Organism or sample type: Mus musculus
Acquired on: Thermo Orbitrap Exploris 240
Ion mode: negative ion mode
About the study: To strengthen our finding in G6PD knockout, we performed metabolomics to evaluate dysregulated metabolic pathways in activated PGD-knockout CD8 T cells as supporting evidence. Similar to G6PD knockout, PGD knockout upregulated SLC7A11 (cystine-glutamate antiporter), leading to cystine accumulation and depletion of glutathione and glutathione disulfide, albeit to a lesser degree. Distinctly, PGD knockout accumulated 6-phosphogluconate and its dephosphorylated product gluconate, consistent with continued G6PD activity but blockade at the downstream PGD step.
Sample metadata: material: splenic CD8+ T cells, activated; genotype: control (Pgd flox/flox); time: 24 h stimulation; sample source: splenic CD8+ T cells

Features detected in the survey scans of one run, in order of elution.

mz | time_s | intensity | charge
116.929 | 209 | 9.5e4 | -
217.779 | 209 | 5.7e4 | -
255.240 | 209 | 4.5e4 | -
194.906 | 209 | 4.3e4 | -
255.224 | 209 | 4.0e4 | -
180.813 | 210 | 5.8e5 | -
142.917 | 210 | 4.3e5 | -
220.767 | 212 | 1.2e5 | -
176.817 | 213 | 6.7e5 | -
167.852 | 213 | 2.8e5 | -
267.748 | 213 | 2.5e5 | -
224.763 | 213 | 2.3e5 | -
269.746 | 213 | 1.7e5 | -
265.750 | 213 | 1.0e5 | -
182.810 | 213 | 8.7e4 | -
252.884 | 213 | 7.1e4 | -
160.843 | 213 | 5.1e4 | -
271.744 | 213 | 4.8e4 | -
169.850 | 214 | 4.4e5 | -
140.919 | 214 | 4.4e5 | -
222.765 | 214 | 3.1e5 | -
171.848 | 214 | 1.2e5 | -
254.882 | 214 | 7.5e4 | -
138.875 | 214 | 6.3e4 | -
303.681 | 214 | 4.9e4 | -
258.782 | 214 | 4.6e4 | -
226.761 | 214 | 4.6e4 | -
241.218 | 215 | 2.7e5 | 1
259.731 | 215 | 1.6e5 | -
257.734 | 215 | 1.5e5 | -
370.277 | 215 | 9.2e4 | 1
255.736 | 215 | 5.4e4 | -
301.683 | 215 | 3.7e4 | -
227.202 | 216 | 7.7e5 | -
121.030 | 216 | 4.6e5 | -
99.009 | 216 | 1.1e5 | -
261.729 | 216 | 5.4e4 | -
375.030 | 216 | 5.2e4 | 1
253.218 | 216 | 5.2e4 | 1
182.825 | 216 | 5.2e4 | -
180.842 | 216 | 3.6e4 | -
87.009 | 218 | 6.3e5 | -
342.246 | 218 | 1.8e5 | 1
176.021 | 218 | 1.5e5 | -
411.007 | 218 | 8.1e4 | 1
136.878 | 218 | 6.2e4 | -
147.012 | 218 | 5.9e4 | -
387.037 | 219 | 3.2e5 | 1
98.967 | 221 | 4.9e5 | -
174.059 | 221 | 8.3e4 | -
210.932 | 222 | 5.7e4 | -
462.114 | 225 | 5.0e4 | 1
434.083 | 226 | 4.2e4 | 1
221.801 | 227 | 6.7e5 | -
171.832 | 227 | 2.9e5 | -
208.935 | 229 | 1.6e5 | -
250.982 | 229 | 4.1e4 | -
147.947 | 230 | 1.1e5 | -
310.734 | 230 | 6.1e4 | -
149.945 | 230 | 4.5e4 | -
312.731 | 231 | 1.2e5 | -
155.874 | 231 | 7.9e4 | -
139.897 | 231 | 7.7e4 | -
165.021 | 231 | 6.1e4 | -
88.040 | 231 | 4.4e4 | -
157.872 | 231 | 3.7e4 | -
112.986 | 232 | 4.8e5 | -
293.176 | 232 | 3.3e5 | 1
92.928 | 232 | 2.7e5 | -
213.186 | 232 | 1.9e5 | 1
94.925 | 232 | 1.9e5 | -
227.794 | 232 | 1.1e5 | -
172.991 | 232 | 7.8e4 | -
230.828 | 232 | 7.1e4 | -
312.909 | 232 | 6.6e4 | -
228.830 | 232 | 6.5e4 | -
128.999 | 232 | 5.5e4 | -
329.153 | 232 | 4.6e4 | -
130.996 | 232 | 3.6e4 | -
171.139 | 234 | 6.7e5 | -
116.004 | 234 | 9.1e4 | -
314.729 | 234 | 8.9e4 | -
265.148 | 234 | 3.6e4 | -
212.835 | 235 | 7.1e5 | -
158.061 | 235 | 3.8e5 | -
219.864 | 235 | 2.5e5 | -
118.005 | 235 | 2.3e5 | -
221.862 | 235 | 2.2e5 | -
135.045 | 235 | 9.9e4 | -
119.976 | 235 | 6.2e4 | -
303.766 | 235 | 4.8e4 | -
244.807 | 235 | 3.9e4 | 3
223.860 | 235 | 3.8e4 | -
162.056 | 235 | 3.6e4 | -
130.931 | 236 | 6.4e5 | 1
114.936 | 236 | 6.3e5 | -
352.040 | 236 | 3.0e5 | 2
185.155 | 236 | 3.0e5 | 1
116.935 | 236 | 2.7e5 | -
244.138 | 236 | 2.0e5 | 1
203.869 | 236 | 1.7e5 | -
146.909 | 236 | 1.4e5 | -
205.867 | 236 | 1.3e5 | -
391.049 | 236 | 1.1e5 | -
153.982 | 236 | 4.3e4 | -
530.091 | 237 | 7.6e5 | 1
174.059 | 237 | 7.0e5 | -
255.114 | 237 | 4.7e5 | -
299.259 | 237 | 3.2e5 | -
225.008 | 237 | 3.2e5 | -
297.244 | 237 | 2.6e5 | -
269.212 | 237 | 2.5e5 | -
236.075 | 237 | 2.5e5 | -
179.035 | 237 | 2.3e5 | -
278.995 | 237 | 1.7e5 | -
242.547 | 237 | 1.5e5 | -
216.106 | 237 | 1.4e5 | -
370.106 | 237 | 1.4e5 | -
359.545 | 237 | 1.1e5 | -
359.221 | 237 | 1.0e5 | -
361.237 | 237 | 9.5e4 | -
178.047 | 237 | 9.2e4 | -
230.122 | 237 | 8.8e4 | -
235.182 | 237 | 8.4e4 | -
153.056 | 237 | 7.9e4 | -
172.142 | 237 | 7.7e4 | -
295.228 | 237 | 7.3e4 | -
280.992 | 237 | 6.7e4 | -
190.051 | 237 | 5.5e4 | -
166.016 | 237 | 5.3e4 | -
83.025 | 237 | 5.2e4 | -
172.040 | 237 | 5.2e4 | -
187.061 | 237 | 3.6e4 | -
615.232 | 238 | 8.3e5 | 1
271.228 | 238 | 7.1e5 | -
267.091 | 238 | 6.8e5 | -
204.067 | 238 | 6.8e5 | 1
233.093 | 238 | 5.5e5 | 1
131.071 | 238 | 4.9e5 | -
333.593 | 238 | 4.3e5 | -
277.007 | 238 | 3.9e5 | -
243.027 | 238 | 3.9e5 | -
165.056 | 238 | 3.6e5 | -
202.079 | 238 | 3.5e5 | 1
221.118 | 238 | 3.5e5 | -
213.150 | 238 | 3.3e5 | -
323.107 | 238 | 3.2e5 | 1
279.004 | 238 | 2.8e5 | -
171.103 | 238 | 2.6e5 | -
335.223 | 238 | 2.5e5 | -
91.055 | 238 | 2.3e5 | -
365.116 | 238 | 2.3e5 | -
209.155 | 238 | 2.2e5 | -
187.097 | 238 | 2.2e5 | -
76.779 | 238 | 2.1e5 | -
227.693 | 238 | 2.1e5 | -
185.118 | 238 | 2.1e5 | -
199.134 | 238 | 2.1e5 | -
185.082 | 238 | 2.1e5 | -
407.632 | 238 | 2.0e5 | 2
347.080 | 238 | 1.7e5 | -
201.113 | 238 | 1.6e5 | -
173.118 | 238 | 1.5e5 | -
311.223 | 238 | 1.5e5 | -
353.232 | 238 | 1.5e5 | -
285.207 | 238 | 1.5e5 | -
313.238 | 238 | 1.5e5 | -
377.232 | 238 | 1.3e5 | -
227.129 | 238 | 1.3e5 | -
243.197 | 238 | 1.3e5 | -
482.175 | 238 | 1.2e5 | -
305.097 | 238 | 1.2e5 | -
187.134 | 238 | 1.2e5 | -
176.055 | 238 | 1.2e5 | -
227.165 | 238 | 1.1e5 | -
159.103 | 238 | 1.1e5 | -
127.076 | 238 | 1.1e5 | -
337.238 | 238 | 1.1e5 | -
266.074 | 238 | 1.1e5 | -
259.119 | 238 | 1.0e5 | -
335.153 | 238 | 9.8e4 | -
213.077 | 238 | 9.8e4 | -
365.098 | 238 | 9.7e4 | -
194.046 | 238 | 9.6e4 | -
192.049 | 238 | 9.5e4 | -
179.038 | 238 | 8.9e4 | -
351.216 | 238 | 8.7e4 | -
163.040 | 238 | 8.7e4 | -
145.087 | 238 | 8.7e4 | -
432.311 | 238 | 8.6e4 | -
243.124 | 238 | 8.3e4 | -
211.134 | 238 | 8.2e4 | -
349.084 | 238 | 8.1e4 | -
215.165 | 238 | 8.1e4 | -
667.191 | 238 | 8.0e4 | -
642.214 | 238 | 7.8e4 | -
141.092 | 238 | 7.7e4 | -
147.045 | 238 | 7.7e4 | -
283.192 | 238 | 7.6e4 | -
211.098 | 238 | 7.5e4 | -
